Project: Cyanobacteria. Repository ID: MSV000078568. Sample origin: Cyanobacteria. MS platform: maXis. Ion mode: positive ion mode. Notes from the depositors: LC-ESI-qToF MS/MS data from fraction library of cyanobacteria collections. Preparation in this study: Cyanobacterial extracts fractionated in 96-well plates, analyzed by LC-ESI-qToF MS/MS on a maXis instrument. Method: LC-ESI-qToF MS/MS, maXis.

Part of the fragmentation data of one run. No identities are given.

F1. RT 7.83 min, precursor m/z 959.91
959.97(100.00),958.08(7.39),957.54(9.19),951.81(8.47),920.77(7.57),911.08(7.03),907.64(7.39),903.29(7.39),893.26(7.57),887.24(8.29),
882.67(11.35),865.03(8.29),778.92(8.83),773.34(9.19),757.46(8.29),757.30(7.03),742.24(8.11),735.27(8.29),656.84(7.39),595.93(7.75),
571.21(8.47),513.24(7.75),430.88(9.01),319.22(7.21),226.95(23.24),216.92(7.39),181.10(7.93),158.97(8.29)

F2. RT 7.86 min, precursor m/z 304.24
304.40(6.43),304.26(100.00),299.52(6.87),291.70(8.48),287.24(5.99),276.24(5.70),262.86(6.43),259.24(8.18),249.16(5.99),236.25(7.46),
207.14(7.02),193.09(5.85),184.56(5.99),177.17(5.70),175.15(6.29),171.96(5.85),145.10(5.55),140.38(5.99),125.32(5.12),100.27(5.26),
97.38(5.26),62.05(5.12)

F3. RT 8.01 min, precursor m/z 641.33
641.72(9.22),641.62(3.97),641.36(100.00),641.27(10.33),638.43(5.72),607.37(5.40),503.06(6.68),502.98(6.36),333.23(5.40),287.15(8.11),
271.17(6.99),254.90(6.68),226.95(4.93),220.94(7.47),189.16(6.20),171.12(6.20),158.97(5.56),156.09(5.88),148.03(7.63),106.07(5.88)

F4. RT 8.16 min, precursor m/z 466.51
466.54(100.00),466.48(7.22),466.32(6.90),466.21(7.39),464.28(6.74),463.80(6.90),463.31(6.58),448.85(7.06),441.12(6.74),438.89(6.58),
437.32(6.74),437.29(6.74),436.23(6.74),423.20(7.06),379.04(8.35),368.61(7.22),367.29(7.87),353.27(8.35),330.91(7.22),328.23(7.54),
316.98(7.22),302.27(7.06),282.91(9.15),262.93(6.74),262.27(7.87),183.00(6.74),178.98(7.22),158.96(7.06)

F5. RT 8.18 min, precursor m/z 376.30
376.63(3.66),376.51(3.37),376.32(100.00),374.24(10.77),374.21(5.35),373.14(4.03),354.08(3.37),353.15(3.15),342.22(3.52),336.00(4.17),
320.23(4.47),314.87(3.52),295.19(3.37),280.91(3.37),265.21(3.37),264.13(3.08),262.18(3.08),248.90(3.66),245.00(3.52),233.99(3.37),
232.10(3.44),226.95(3.15),218.84(3.15),171.25(3.15),166.07(3.81),149.13(4.39),147.12(3.08),134.23(3.22)

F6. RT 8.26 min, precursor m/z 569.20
569.23(100.00),566.34(5.82),536.83(5.82),528.52(6.55),517.78(5.82),485.80(8.88),477.29(5.68),470.87(6.40),444.88(6.84),438.31(7.14),
431.91(12.23),431.86(6.26),430.92(13.98),428.89(7.57),420.82(5.82),395.28(5.97),374.31(8.01),373.91(6.99),371.17(6.40),362.92(13.68),
304.26(7.14),301.15(5.97),288.93(5.82),273.15(5.68),226.95(14.12),199.00(6.70),181.09(6.11),158.96(11.35)

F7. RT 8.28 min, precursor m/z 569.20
569.23(100.00),568.87(4.51),565.43(3.74),537.00(4.09),531.84(3.83),525.61(4.51),519.00(3.92),483.29(3.57),464.23(3.74),455.33(4.68),
441.90(3.41),437.19(4.09),430.91(4.68),426.85(3.66),414.55(3.57),400.56(3.49),399.24(3.74),362.92(6.47),353.13(4.00),315.23(3.49),
301.86(3.66),298.94(3.57),277.24(3.74),232.92(3.66),226.95(16.09),158.96(6.47),157.08(3.41),90.97(3.74)

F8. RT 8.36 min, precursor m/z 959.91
959.97(100.00),917.87(9.66),916.77(9.42),914.02(10.11),895.68(11.04),890.84(10.11),886.22(9.66),879.69(12.65),866.64(9.89),826.81(10.11),
826.71(11.49),822.79(10.58),810.79(11.72),765.49(10.58),716.11(9.89),687.78(12.18),669.87(8.97),620.80(10.58),605.34(8.97),481.14(12.88),
428.45(9.20),330.61(9.42),283.05(11.49),246.94(8.97),226.95(20.92),200.94(9.20),179.71(9.42),158.99(13.56)

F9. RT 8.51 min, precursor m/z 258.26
258.28(100.00),258.19(7.26),256.34(6.56),256.30(6.27),256.26(9.12),256.16(5.55),255.88(5.84),251.32(9.12),238.97(5.27),236.67(5.84),
233.05(6.27),231.94(5.98),224.46(7.84),217.87(5.27),208.14(8.83),201.08(5.41),198.92(5.13),194.12(8.12),178.98(5.55),177.41(6.27),
168.97(5.55),167.67(6.41),162.05(5.70),142.96(5.70),107.09(5.70),70.12(4.99),64.86(5.98),59.08(5.27)

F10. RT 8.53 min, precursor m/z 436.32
436.34(100.00),436.21(11.55),434.38(6.47),434.30(10.78),434.25(6.93),433.32(8.01),433.18(8.17),402.38(7.09),386.70(6.32),371.80(6.63),
371.16(6.78),363.55(11.87),320.85(6.47),306.17(8.32),301.15(7.09),277.10(7.55),271.24(11.40),270.24(27.12),266.09(8.01),264.14(6.93),
254.92(6.16),226.95(7.70),214.18(20.03),176.47(6.78),165.09(6.32),135.05(8.17),105.13(6.63),62.94(7.09)

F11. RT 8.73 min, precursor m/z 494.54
494.73(12.81),494.56(100.00),494.37(3.37),494.23(4.72),492.54(3.64),491.40(5.12),491.34(4.45),491.28(4.99),485.28(5.26),482.86(7.95),
469.28(4.72),397.78(5.53),319.85(5.66),313.22(4.72),288.92(5.66),268.65(5.80),267.13(5.12),266.24(7.55),242.28(5.39),226.95(23.18),
224.91(5.66),220.14(5.39),203.16(5.53),174.13(5.26),87.16(5.93)

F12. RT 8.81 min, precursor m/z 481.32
481.55(11.82),481.35(100.00),481.28(12.38),479.39(8.63),474.31(9.57),441.30(9.75),415.06(7.13),413.30(6.94),406.15(9.00),391.18(6.76),
342.22(8.26),313.48(6.57),283.19(10.50),257.96(7.51),243.29(8.44),200.12(9.00),183.08(10.32)

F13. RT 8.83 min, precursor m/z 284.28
284.30(100.00),284.24(1.90),284.21(1.90),282.29(2.56),280.14(1.74),279.28(1.78),268.30(2.52),268.27(2.17),266.67(2.01),260.64(1.70),
247.26(1.94),245.19(2.05),233.23(1.94),225.78(1.86),225.17(2.05),217.13(1.59),211.15(1.63),196.90(2.40),188.23(1.66),172.17(2.25),
165.00(2.01),156.65(1.82),156.14(1.59),150.38(1.86),141.55(1.82),102.09(1.70),86.39(1.86),84.85(1.94)

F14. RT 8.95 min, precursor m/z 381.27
381.30(100.00),381.24(6.16),379.33(6.29),379.22(6.03),368.31(5.11),365.35(5.77),364.28(5.64),359.70(7.73),352.05(15.20),342.24(7.08),
323.62(5.90),313.20(7.21),310.45(6.68),254.17(5.51),240.24(7.47),225.04(4.98),221.05(5.11),220.95(4.98),184.89(5.24),173.90(6.03),
173.07(7.21),158.97(6.16),148.08(6.03),142.37(4.98),140.45(5.11),127.11(13.50),109.10(11.01),107.00(7.08)

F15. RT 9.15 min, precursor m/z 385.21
385.34(7.24),385.31(11.49),385.24(100.00),385.19(7.78),385.17(8.31),385.14(7.60),383.45(7.42),383.28(26.32),383.19(7.24),383.01(6.89),
382.45(17.31),365.30(7.95),364.79(9.54),355.87(7.60),349.26(9.89),343.14(7.95),337.53(7.78),327.20(7.07),288.13(6.89),286.31(6.36),
257.15(6.54),235.70(6.36),231.26(7.42),227.03(6.71),220.93(8.65),214.18(8.13),184.89(6.54),156.99(10.25)

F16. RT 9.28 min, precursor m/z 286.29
286.31(100.00),284.34(6.51),284.29(12.85),268.30(6.96),268.25(6.81),251.20(6.05),220.93(5.60),210.90(7.26),199.28(5.45),152.72(5.60),
148.00(7.11),114.93(6.35),113.31(6.35),104.23(5.29),61.62(5.60)

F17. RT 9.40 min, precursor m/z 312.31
312.42(3.73),312.33(100.00),312.17(4.35),310.31(15.22),310.26(4.86),310.13(10.77),293.21(3.62),292.97(4.24),289.12(4.04),281.24(4.66),
272.97(5.38),259.22(4.24),250.90(5.07),241.91(4.45),238.19(4.56),235.95(3.83),210.15(3.83),203.61(5.59),201.87(4.14),162.90(3.73),
151.70(3.83),88.07(4.14),84.78(4.35)

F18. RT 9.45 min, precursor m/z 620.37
620.41(100.00),620.17(5.96),620.09(6.52),618.54(7.90),618.43(19.14),617.94(9.99),617.91(5.96),617.41(10.54),610.50(6.38),609.41(6.66),
589.44(6.79),549.44(6.52),548.81(6.38),547.36(7.07),524.10(5.96),501.34(7.35),437.89(7.21),411.29(6.93),402.29(6.10),358.29(9.30),
345.28(6.52),316.86(6.79),308.29(5.96),282.32(7.90),263.13(6.10),226.95(9.99),210.62(7.07),184.89(10.96)

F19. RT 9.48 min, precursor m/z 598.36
598.40(100.00),596.72(5.43),596.42(18.42),595.90(7.67),595.36(6.38),595.30(6.85),579.52(5.67),567.29(6.26),563.87(5.19),446.31(6.02),
442.88(4.84),431.94(5.55),430.91(5.19),424.89(5.90),396.83(4.84),362.92(9.56),360.14(5.90),338.13(5.90),335.13(6.02),299.18(5.31),
294.94(5.08),243.17(5.90),226.95(19.36),210.11(4.96),197.05(5.67),161.12(5.43),158.96(11.80),135.06(4.84)

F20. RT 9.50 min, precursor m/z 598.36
598.40(100.00),596.41(7.35),595.92(4.12),595.38(3.85),587.42(4.30),554.04(4.21),525.27(4.66),519.23(5.55),498.88(3.76),461.94(5.20),
459.77(4.39),432.17(3.76),430.92(7.08),420.96(3.85),405.02(3.76),386.38(3.94),371.17(3.94),362.91(4.03),359.38(4.66),294.94(4.03),
275.15(3.85),267.11(3.94),264.88(4.03),254.14(3.76),235.14(6.99),232.13(3.85),226.95(13.79),158.98(5.02)

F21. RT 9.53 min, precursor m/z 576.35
576.50(6.97),576.38(100.00),574.68(4.98),574.42(12.72),573.91(5.53),573.40(6.41),573.33(6.63),567.40(6.20),565.89(9.41),565.51(4.98),
565.39(15.04),564.83(4.98),552.40(4.98),541.34(5.53),533.06(5.53),524.83(6.09),508.91(5.31),439.25(6.41),424.90(5.31),395.69(6.52),
380.91(5.64),353.21(6.09),335.27(4.87),314.23(6.09),227.95(5.31),226.95(14.27),169.09(6.41),158.97(5.86)

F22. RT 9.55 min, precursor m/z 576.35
576.75(4.85),576.38(100.00),576.21(3.67),574.40(13.37),573.90(9.54),573.40(6.02),567.27(4.30),565.90(6.80),541.34(3.91),518.79(3.67),
517.36(4.14),512.79(3.83),508.14(4.06),443.89(4.22),441.91(4.93),420.79(3.91),408.24(3.99),396.23(3.99),286.16(3.83),276.16(4.06),
226.95(5.24),223.56(3.60),220.95(3.99),199.63(3.75),188.10(4.38),169.10(3.60),158.97(3.60),101.94(3.83)

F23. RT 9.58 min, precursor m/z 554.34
554.57(5.70),554.49(5.85),554.37(100.00),552.56(5.55),552.34(5.70),551.89(5.55),551.64(6.45),551.60(5.85),551.33(10.64),543.38(6.15),
533.42(6.15),529.00(6.90),518.35(6.45),425.38(6.00),414.88(5.40),412.79(6.30),298.93(6.60),280.93(4.35),270.98(8.25),270.29(6.74),
249.18(5.85),226.95(4.80)

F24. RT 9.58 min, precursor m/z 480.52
480.55(100.00),477.36(4.87),446.33(6.44),414.12(7.85),407.98(6.44),371.17(6.59),354.16(6.59),349.31(8.48),321.30(5.97),317.75(6.75),
293.18(6.44),256.30(4.55),228.27(5.65),145.02(7.22)

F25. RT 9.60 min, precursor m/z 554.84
554.87(100.00),554.44(3.65),552.90(8.80),552.76(4.81),552.63(4.23),552.51(4.23),552.39(5.98),551.88(7.14),545.02(4.07),543.88(4.48),
543.38(7.22),528.99(4.23),525.25(3.74),524.38(3.82),520.23(3.99),435.21(4.15),427.30(7.97),420.96(4.65),420.89(10.88),416.78(4.40),
414.21(4.07),359.87(4.56),331.93(3.82),303.85(3.57),232.12(3.74),226.95(12.53),219.11(3.74),202.63(4.31)

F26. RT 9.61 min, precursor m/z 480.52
480.55(100.00),480.36(5.05),480.32(9.90),480.16(6.99),471.24(7.18),450.24(6.79),381.30(8.15),381.08(7.77),346.87(8.74),280.91(7.38),
274.14(7.77),271.32(9.52),242.29(19.23),242.18(7.38),204.31(8.54)

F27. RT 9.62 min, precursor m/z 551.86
552.01(100.00),551.89(85.50),551.84(91.94),551.66(70.95),551.62(61.28),551.48(62.89),550.35(67.72),549.25(64.50),548.36(69.34),542.39(59.67),
515.32(83.89),512.26(75.83),511.46(64.50),506.77(77.44),490.33(74.17),424.24(62.89),420.87(59.67),380.53(90.33),344.81(72.56),293.14(61.28),
243.68(72.56),243.17(69.34),230.78(61.28),226.95(58.06),182.90(67.72),155.10(88.72),102.07(88.72),49.80(66.11)

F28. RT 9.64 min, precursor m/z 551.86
551.91(64.51),551.87(70.98),549.36(56.44),543.38(67.71),536.98(72.55),449.39(58.07),420.76(69.35),357.14(58.07),311.14(91.90),301.22(83.86),
298.68(69.35),276.23(61.27),263.13(80.65),232.12(100.00),165.05(72.55),158.97(70.98),116.05(61.27)

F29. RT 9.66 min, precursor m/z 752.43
752.70(6.48),752.47(100.00),750.56(5.67),750.50(12.65),749.94(6.32),749.50(9.40),716.39(6.00),711.50(6.65),711.37(7.45),710.38(12.16),
695.36(5.83),692.45(10.37),682.41(6.65),634.86(6.48),620.73(6.65),565.35(11.67),564.36(16.04),563.35(29.81),538.34(13.61),537.33(13.61),
532.34(5.67),518.28(6.00),414.88(8.59),349.07(7.29),250.18(7.13),226.96(8.11),217.11(6.81),139.07(7.78)

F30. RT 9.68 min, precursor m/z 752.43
752.47(100.00),750.53(2.79),749.49(4.08),715.54(2.14),712.39(4.17),711.38(4.00),710.38(2.43),709.39(4.00),683.15(1.94),682.81(2.18),
564.37(3.07),563.36(11.49),538.35(6.55),537.34(7.93),533.70(2.39),531.42(1.94),518.86(2.18),478.85(2.22),413.27(2.26),389.28(2.02),
334.83(1.94),288.92(2.02),234.19(1.94),227.97(1.98),226.95(3.96),217.15(2.75),200.10(2.14),158.96(2.95)

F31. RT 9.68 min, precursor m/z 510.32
510.58(18.99),510.47(8.40),510.34(100.00),508.58(54.30),508.38(11.26),507.86(8.23),503.29(8.23),446.74(5.88),445.78(6.72),429.09(8.40),
413.27(6.05),398.86(6.05),364.79(8.74),363.23(6.38),329.25(7.23),329.19(7.23),306.90(6.38),264.86(6.05),226.95(14.62),175.15(7.90),
163.03(6.56)

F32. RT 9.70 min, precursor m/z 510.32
510.58(6.42),510.35(100.00),510.20(3.62),508.58(89.26),508.46(3.62),508.30(3.49),507.99(3.76),507.86(7.65),500.36(3.41),499.84(5.47),
499.35(5.19),470.61(3.49),442.83(3.76),431.18(3.49),397.23(3.35),374.02(3.49),373.71(4.24),372.06(3.35),352.81(3.62),329.24(4.17),
306.88(3.49),294.94(3.21),254.14(3.35),226.95(4.99),210.11(3.28),185.11(3.89),133.09(3.28),114.09(3.96)

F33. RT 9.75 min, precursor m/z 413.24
413.32(3.03),413.27(100.00),413.03(1.70),412.92(2.16),411.48(9.09),411.31(7.39),411.27(2.61),410.47(14.01),410.04(2.08),395.41(2.95),
394.41(2.54),390.24(1.74),379.94(2.01),371.17(2.99),370.98(1.70),355.31(2.01),342.26(2.20),300.79(1.70),297.29(1.74),296.42(2.12),
276.94(2.01),249.58(2.20),210.97(1.59),172.07(1.74),171.09(1.93),150.61(1.67),144.10(1.93),138.13(1.86)

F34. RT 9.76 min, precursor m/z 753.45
753.49(100.00),721.99(6.34),712.38(5.46),710.40(6.49),709.38(14.75),690.28(7.82),669.16(6.05),617.66(8.56),581.29(6.79),566.87(5.46),
561.27(7.52),543.30(5.46),539.36(5.61),538.36(5.46),530.77(5.61),515.25(5.75),429.23(5.61),413.27(8.40),398.90(6.63),363.17(6.34),
361.25(6.63),308.94(5.31),282.16(5.31),252.87(6.93),226.95(10.62),200.94(6.34),158.96(6.20),140.60(5.31)

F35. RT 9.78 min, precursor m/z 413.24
413.58(1.34),413.42(1.44),413.27(100.00),411.48(3.27),411.31(3.81),410.78(1.19),410.47(12.63),395.40(2.19),394.40(5.39),394.24(1.60),
392.74(1.75),377.40(1.37),376.21(1.19),319.94(1.44),312.10(1.34),301.14(1.24),298.31(1.24),277.18(1.52),265.69(1.31),264.70(1.16),
262.14(1.34),252.88(1.19),243.23(1.21),198.18(1.16),191.06(1.62),158.97(1.62),142.13(1.13),116.72(1.29)

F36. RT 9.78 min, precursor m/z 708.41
708.45(100.00),708.33(6.86),705.54(6.02),704.51(5.60),699.09(6.16),692.24(5.88),648.48(8.54),521.33(6.72),520.34(9.80),519.34(11.77),
494.31(7.42),493.31(21.98),474.59(6.16),466.54(6.16),466.26(7.56),413.26(28.00),399.25(5.60),375.95(5.74),321.16(5.88),282.14(5.88),
281.12(7.28),228.13(5.88),226.95(7.84),217.14(6.30),200.80(6.45),195.12(7.28),189.02(5.88),186.09(7.00)

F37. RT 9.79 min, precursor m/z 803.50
711.04(6.74),702.86(6.56),664.10(7.25),628.45(7.43),533.21(9.33),523.12(6.91),466.54(7.43),416.27(7.60),414.27(32.64),413.27(100.00),
412.36(7.08),394.79(6.56),372.93(6.74),364.21(7.08),360.26(6.39),349.46(7.77),334.90(6.91),325.05(6.39),301.23(7.08),301.14(8.12),
292.09(6.39),233.17(6.39),226.95(21.07),189.16(8.29),157.04(8.98),146.84(6.56),81.72(7.60),75.84(8.12)

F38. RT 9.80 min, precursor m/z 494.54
494.70(1.03),494.56(100.00),492.90(1.01),492.55(3.61),491.26(0.97),471.14(1.12),470.99(1.31),469.91(1.29),461.27(0.99),455.30(1.29),
413.26(1.31),410.90(1.05),404.74(1.03),396.72(0.99),357.15(1.46),320.87(1.40),294.93(1.35),288.92(1.14),277.16(1.16),270.32(1.46),
265.04(1.07),242.29(1.16),226.95(6.35),158.96(0.97),105.13(1.07),100.95(1.09),90.98(1.03),67.25(1.09)

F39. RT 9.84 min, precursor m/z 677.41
677.46(100.00),675.47(9.86),675.41(8.83),654.15(7.44),642.43(8.31),624.89(7.27),616.62(6.57),613.08(6.74),612.42(6.05),598.81(9.69),
593.37(8.48),541.83(6.05),507.35(6.74),456.84(6.40),410.37(8.31),404.91(12.81),393.18(6.57),382.81(8.83),369.92(8.13),308.89(6.92),
227.96(7.79),226.95(6.05),213.09(6.74),207.10(6.74),202.90(9.17),158.97(7.09),119.17(8.48),116.48(7.79)

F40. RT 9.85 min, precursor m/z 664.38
664.75(5.87),664.42(100.00),662.46(5.87),661.46(9.97),642.17(5.60),604.42(8.61),550.76(5.60),477.32(5.74),476.31(6.97),475.30(24.73),
456.87(5.74),456.83(5.47),450.28(15.16),449.29(47.41),448.03(5.33),404.15(5.74),401.63(6.01),384.35(5.74),353.05(5.47),263.12(6.70),
227.15(5.47),226.95(15.03),216.93(6.29),216.14(5.60),214.67(7.24),116.30(5.33),101.29(5.47),100.09(7.92)

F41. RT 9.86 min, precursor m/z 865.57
865.62(100.00),861.68(8.72),838.85(8.72),811.51(9.59),708.55(8.50),646.33(9.15),611.37(8.93),592.82(9.80),577.13(8.72),527.33(8.93),
480.82(9.80),478.32(14.82),477.31(15.47),474.41(9.59),468.64(11.33),434.41(8.72),430.91(11.55),414.27(10.24),386.36(13.29),298.92(8.72),
288.93(12.85),286.91(8.72),227.95(8.93),226.97(11.55),226.95(8.93),220.92(9.15),192.91(9.37),158.96(8.28)

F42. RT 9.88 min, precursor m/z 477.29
477.32(100.00),477.19(3.78),475.45(4.71),475.32(10.35),475.06(4.79),474.32(8.83),470.25(3.62),413.26(10.43),410.12(4.88),409.03(4.21),
401.78(3.87),366.92(3.53),365.19(4.04),327.24(4.37),320.88(3.87),308.90(3.62),306.76(3.70),306.19(3.95),300.80(3.95),286.71(3.53),
270.99(5.13),269.98(3.78),216.08(4.12),193.05(4.54),174.37(3.70),166.59(4.04),137.06(3.62),47.80(3.95)

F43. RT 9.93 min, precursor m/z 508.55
508.76(5.27),508.58(100.00),506.57(9.27),506.31(14.38),505.51(6.71),493.57(5.75),492.57(6.71),466.20(6.39),447.14(7.19),444.29(7.19),
443.88(6.23),442.85(7.67),413.27(19.49),392.10(6.39),373.22(8.95),371.16(5.27),352.90(6.71),346.79(8.15),317.65(7.03),311.28(5.91),
288.93(5.91),284.29(9.11),267.16(5.75),256.26(7.35),237.05(5.75),226.96(9.58),208.10(6.23),181.12(12.62)

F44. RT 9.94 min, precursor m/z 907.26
634.87(8.05),489.12(8.86),488.12(13.50),488.06(4.56),487.12(61.62),486.12(32.84),485.12(94.73),443.13(6.08),441.13(5.55),440.14(12.52),
439.13(13.33),382.06(4.65),378.32(4.47),362.93(10.20),226.95(15.03),218.10(7.07),203.11(4.47),174.11(8.41),173.12(5.01),172.12(100.00),
171.32(4.21),165.82(4.83),158.95(4.38),116.05(29.08),104.39(4.47),100.06(4.29),46.92(4.56),45.34(4.56)

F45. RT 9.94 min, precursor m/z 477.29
477.40(54.30),475.36(64.75),475.33(100.00),474.81(37.13),474.40(36.18),474.36(39.04),470.24(38.09),450.82(41.89),433.16(46.66),413.26(81.88),
385.33(35.23),365.31(40.94),343.13(44.75),336.80(53.32),326.11(60.94),320.87(33.33),253.07(44.75),250.92(42.85),188.10(51.42),137.13(39.99),
102.13(39.99)

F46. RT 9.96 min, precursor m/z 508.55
508.91(6.68),508.58(100.00),506.55(4.81),506.32(10.25),505.37(7.45),505.29(5.75),499.34(7.92),483.60(6.83),465.33(5.90),450.49(6.68),
447.29(6.83),443.16(6.83),442.31(6.99),439.15(6.05),413.27(8.23),373.18(6.21),371.17(10.56),306.91(5.75),270.31(5.90),256.29(7.30),
254.15(8.54),242.29(5.75),240.28(7.30),226.95(6.52),158.97(6.37),142.94(6.83)

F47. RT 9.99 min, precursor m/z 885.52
885.58(8.97),500.06(3.11),497.30(9.46),496.58(3.56),496.30(35.01),495.57(24.19),495.30(100.00),494.57(43.82),492.54(3.56),414.27(8.69),
413.27(29.27),301.14(3.87),226.96(4.14)

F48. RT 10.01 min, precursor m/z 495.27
495.57(92.01),495.30(100.00),495.23(4.90),493.27(5.85),492.55(15.66),492.39(7.05),484.54(5.61),473.08(4.90),455.01(7.40),428.28(5.85),
423.17(6.45),415.28(6.45),413.26(5.26),410.23(5.73),400.65(5.38),360.33(5.14),326.98(6.69),318.82(5.02),294.95(5.73),289.92(5.61),
289.90(5.26),270.31(8.48),236.53(5.50),235.01(6.33),226.96(19.59),214.92(5.02),200.91(4.78),158.96(8.48)

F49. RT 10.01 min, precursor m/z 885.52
735.47(7.24),608.75(6.77),513.32(6.77),497.31(18.42),496.57(11.97),496.31(18.90),495.57(38.11),495.30(45.68),494.57(100.00),493.55(9.61),
492.56(10.71),489.86(7.40),446.91(7.09),414.26(8.34),413.26(43.77),411.50(6.93),411.46(7.09),410.48(8.82),406.90(7.56),379.92(6.93),
336.93(7.09),329.23(9.92),301.14(8.19),270.99(6.77),226.95(20.63),217.46(7.87),192.10(6.62),158.96(8.19)

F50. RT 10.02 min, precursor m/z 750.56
750.55(6.51),750.51(7.03),711.38(7.03),709.40(12.77),634.89(6.38),415.32(6.38),415.27(7.41),415.20(5.62),414.33(6.00),414.27(30.27),
413.32(6.90),413.27(100.00),387.20(6.00),362.92(7.92),361.22(6.38),360.39(5.49),360.32(14.05),336.93(6.38),335.62(5.36),301.14(22.22),
300.72(6.64),273.35(6.51),264.13(6.90),261.16(5.62),226.95(12.51),213.53(5.36),149.20(6.90),132.99(5.49)

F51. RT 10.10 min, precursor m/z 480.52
480.55(100.00),478.54(3.13),478.32(3.02),478.28(2.74),475.26(3.18),447.27(2.42),445.52(2.47),440.21(2.91),439.26(2.74),427.21(2.80),
414.31(2.91),414.27(4.06),413.27(18.93),412.10(2.36),411.11(2.47),409.32(2.80),368.26(2.69),366.27(3.46),319.15(2.53),276.97(2.47),
245.13(2.74),226.95(2.91),214.31(2.47),207.83(2.53),168.65(2.85),135.05(2.64),116.40(2.47),90.80(2.64)
